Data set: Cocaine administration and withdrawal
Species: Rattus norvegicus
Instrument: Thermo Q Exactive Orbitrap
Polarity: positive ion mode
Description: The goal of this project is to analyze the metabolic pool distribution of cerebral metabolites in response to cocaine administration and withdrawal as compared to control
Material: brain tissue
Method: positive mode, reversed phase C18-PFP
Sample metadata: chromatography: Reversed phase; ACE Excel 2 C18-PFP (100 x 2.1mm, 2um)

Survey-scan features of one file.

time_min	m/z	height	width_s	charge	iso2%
0.81	678.9	6.2e4	3	1	-
0.82	602.3	3.3e4	3	-	-
0.82	991.0	3.0e4	3	1	28
0.83	809.9	3.5e4	2	1	-
0.83	577.2	3.4e4	3	1	-
0.83	306.1	1.1e5	3	1	-
0.85	123.1	7.5e4	2	-	-
0.85	212.1	4.9e4	2	-	-
0.85	182.0	3.7e4	16	-	-
0.86	168.2	8.5e4	6	-	-
0.86	295.1	3.2e4	3	-	-
0.87	135.1	6.8e4	5	-	-
0.87	129.2	9.6e4	2	-	-
0.87	351.2	6.3e4	2	-	-
0.87	130.2	6.1e4	3	-	-
0.87	343.1	4.6e4	9	-	-
0.88	228.1	8.9e4	2	1	-
0.88	296.6	4.8e4	2	-	-
0.88	764.1	3.4e4	2	-	-
0.89	764.7	1.1e5	3	1	13
0.89	683.2	8.2e4	3	-	-
0.89	648.8	5.8e4	2	1	9
0.89	267.1	4.9e4	2	1	-
0.90	186.1	1.0e5	7	-	-
0.90	143.1	5.1e4	5	-	-
0.90	219.2	4.6e4	2	-	-
0.90	337.1	4.1e4	2	1	18
0.91	114.2	8.0e4	12	-	-
0.91	249.1	7.7e4	3	1	-
0.91	180.1	5.8e4	10	-	-
0.91	212.2	4.0e4	2	-	-
0.92	416.1	4.0e4	2	-	-
0.92	127.2	4.0e4	12	-	-
0.92	257.1	1.1e5	2	1	-
0.92	141.2	7.5e4	2	1	-
0.92	514.7	4.3e4	2	1	-
0.92	256.2	4.3e4	2	-	-
0.92	194.2	3.2e4	3	-	-
0.92	224.1	3.1e4	9	-	-
0.93	154.2	9.6e4	2	-	-
0.93	176.4	3.1e4	2	-	-
0.94	456.1	4.2e4	2	1	13
0.94	260.2	3.2e4	2	-	-
0.94	207.1	6.8e4	3	-	-
0.94	247.2	3.9e4	2	-	-
0.94	216.0	3.0e4	5	-	-
0.95	209.1	7.7e4	4	-	-
0.95	158.2	2.9e4	10	-	-
0.96	177.9	9.1e4	3	-	-
0.96	179.0	3.4e4	2	-	-
0.96	521.8	2.9e4	2	-	-
0.96	487.0	1.1e5	2	1	-
0.96	318.9	5.4e4	2	-	-
0.97	286.0	3.3e4	5	-	-
0.97	319.1	2.9e4	3	-	-
0.98	311.8	1.2e5	2	1	-
0.98	212.1	9.4e4	2	1	-
0.98	195.0	4.4e4	4	-	-
0.98	233.2	3.0e4	6	-	-
0.99	265.1	5.3e4	3	1	-
0.99	157.2	4.0e4	3	-	-
0.99	273.7	3.6e4	2	-	-
0.99	242.6	2.9e4	2	-	-
1.00	219.1	6.5e4	3	-	-
1.00	946.0	5.8e4	2	1	22
1.00	837.4	3.7e4	5	1	-
1.01	845.3	7.9e4	4	-	-
1.01	148.2	7.5e4	3	-	-
1.01	926.8	6.5e4	4	-	-
1.01	882.0	5.1e4	4	-	-
1.01	838.1	4.1e4	4	-	-
1.01	856.3	3.2e4	4	-	-
1.03	245.1	7.8e4	2	-	-
1.04	117.2	3.6e4	25	-	-
1.04	857.0	3.0e4	4	-	-
1.04	810.8	6.5e4	4	1	12
1.04	227.6	5.7e4	2	-	-
1.04	641.6	5.4e4	2	1	-
1.04	454.2	3.3e4	3	1	-
1.05	855.5	3.4e4	4	-	-
1.05	648.7	3.2e4	5	-	-
1.06	168.1	7.6e4	3	-	-
1.06	204.2	5.2e4	3	-	-
1.06	252.2	3.1e4	1	-	-
1.07	203.1	7.7e4	2	-	-
1.07	192.2	4.3e4	3	-	-
1.07	261.9	4.2e4	3	1	-
1.07	129.2	3.5e4	7	-	-
1.08	91.2	1.2e5	28	-	-
1.08	996.5	8.6e4	2	-	-
1.08	261.1	7.4e4	3	-	-
1.08	109.1	6.0e4	4	-	-
1.08	108.3	4.1e4	3	-	-
1.08	371.0	3.9e4	3	-	-
1.08	927.6	3.6e4	2	-	-
1.08	936.5	2.9e4	2	1	-
1.08	352.8	9.8e4	2	1	-
1.08	918.9	3.7e4	2	1	-
1.08	941.4	3.3e4	1	-	-
1.08	417.1	3.0e4	2	-	-
1.08	201.1	2.9e4	4	-	-
1.09	176.1	1.1e5	2	-	-
1.09	840.3	1.0e5	2	1	-
1.09	924.6	6.3e4	2	1	-
1.09	336.3	5.2e4	3	-	-
1.09	520.1	3.5e4	3	-	-
1.09	841.7	3.5e4	4	1	-
1.09	849.0	3.3e4	3	1	-
1.10	327.9	6.2e4	2	-	-
1.10	839.2	5.6e4	3	-	-
1.10	981.1	5.2e4	2	1	-
1.10	933.3	4.0e4	2	-	-
1.10	916.0	3.7e4	2	1	-
1.10	107.2	8.6e4	2	-	-
1.10	136.2	5.9e4	2	-	-
1.10	823.4	5.5e4	2	-	-
1.10	909.1	4.1e4	2	1	-
1.10	671.3	3.4e4	2	-	-
1.10	320.5	3.3e4	3	1	-
1.10	999.8	3.3e4	3	-	-
1.11	656.6	1.1e5	2	-	-
1.11	301.7	1.1e5	2	1	-
1.11	993.0	1.0e5	4	1	21
1.11	304.1	4.2e4	2	-	-
1.11	983.4	3.9e4	2	1	-
1.11	915.3	3.2e4	3	-	-
1.12	485.5	5.6e4	2	1	-
1.12	533.3	5.2e4	1	-	-
1.12	653.3	4.7e4	1	-	-
1.12	989.9	3.9e4	2	-	-
1.12	907.8	3.4e4	2	-	-
1.12	316.9	1.2e5	2	1	-
1.12	296.8	5.0e4	2	-	-
1.12	345.8	4.2e4	1	1	-
1.12	289.1	3.3e4	2	1	-
1.13	131.1	1.1e5	4	-	-
1.13	261.2	9.7e4	2	-	-
1.13	162.4	4.4e4	5	-	-
1.13	454.1	2.9e4	7	-	-
1.14	247.2	1.2e5	2	1	10
1.14	250.1	9.5e4	2	1	-
1.14	181.0	7.4e4	8	-	-
1.14	258.1	7.0e4	2	-	-
1.14	415.8	5.7e4	2	-	-
1.14	262.2	4.2e4	2	1	-
1.14	215.2	3.6e4	2	-	-
1.14	350.0	3.1e4	3	1	-
1.14	751.3	2.9e4	3	1	-
1.14	216.2	2.9e4	6	-	-
1.14	113.2	6.1e4	2	-	-
1.14	194.2	4.7e4	4	-	-
1.14	189.2	3.8e4	2	-	-
1.15	88.2	6.4e4	4	-	-
1.15	224.1	5.3e4	9	-	-
1.16	94.1	1.0e5	4	-	-
1.16	80.3	7.6e4	5	-	-
1.16	194.9	5.9e4	4	-	-
1.16	96.4	3.2e4	2	-	-
1.18	279.4	4.6e4	2	-	-
1.19	990.2	7.6e4	7	-	-
1.20	594.2	3.0e4	3	-	-
1.21	659.1	3.5e4	3	-	-
1.21	576.8	3.3e4	4	1	-
1.22	675.3	1.1e5	2	-	-
1.22	238.1	3.9e4	4	-	-
1.22	209.9	3.5e4	8	-	-
1.22	649.6	3.1e4	3	1	-
1.22	211.1	2.9e4	8	-	-
1.23	666.6	1.1e5	3	1	14
1.23	258.2	6.4e4	3	-	-
1.23	144.2	5.5e4	4	-	-
1.23	324.1	3.5e4	4	-	-
1.23	684.4	3.5e4	2	1	22
1.23	349.2	3.4e4	2	-	-
1.24	748.3	1.2e5	3	-	-
1.24	346.2	1.1e5	2	1	-
1.24	648.9	9.1e4	2	-	-
1.24	811.0	6.8e4	3	1	20
1.24	730.6	4.8e4	3	-	-
1.24	318.4	4.2e4	1	-	-
1.24	657.2	3.9e4	3	-	-
1.24	507.2	3.7e4	2	1	-
1.25	730.0	7.3e4	3	-	-
1.25	756.1	7.1e4	3	1	-
1.25	738.4	6.1e4	3	-	-
1.25	765.5	4.3e4	2	1	-
1.25	758.5	3.0e4	4	-	-
1.26	837.3	1.0e5	2	1	25
1.26	896.6	8.6e4	2	1	-
1.26	814.9	5.3e4	2	1	23
1.26	823.5	4.2e4	3	-	-
1.26	918.5	3.9e4	4	-	-
1.26	846.9	3.8e4	2	1	-
1.26	891.9	3.4e4	3	-	-
1.26	904.5	9.4e4	2	1	15
1.26	902.3	9.2e4	2	1	-
1.26	985.9	8.5e4	2	-	-
1.26	895.9	8.1e4	2	-	-
1.26	918.2	7.1e4	3	1	-
1.26	972.9	6.6e4	5	1	-
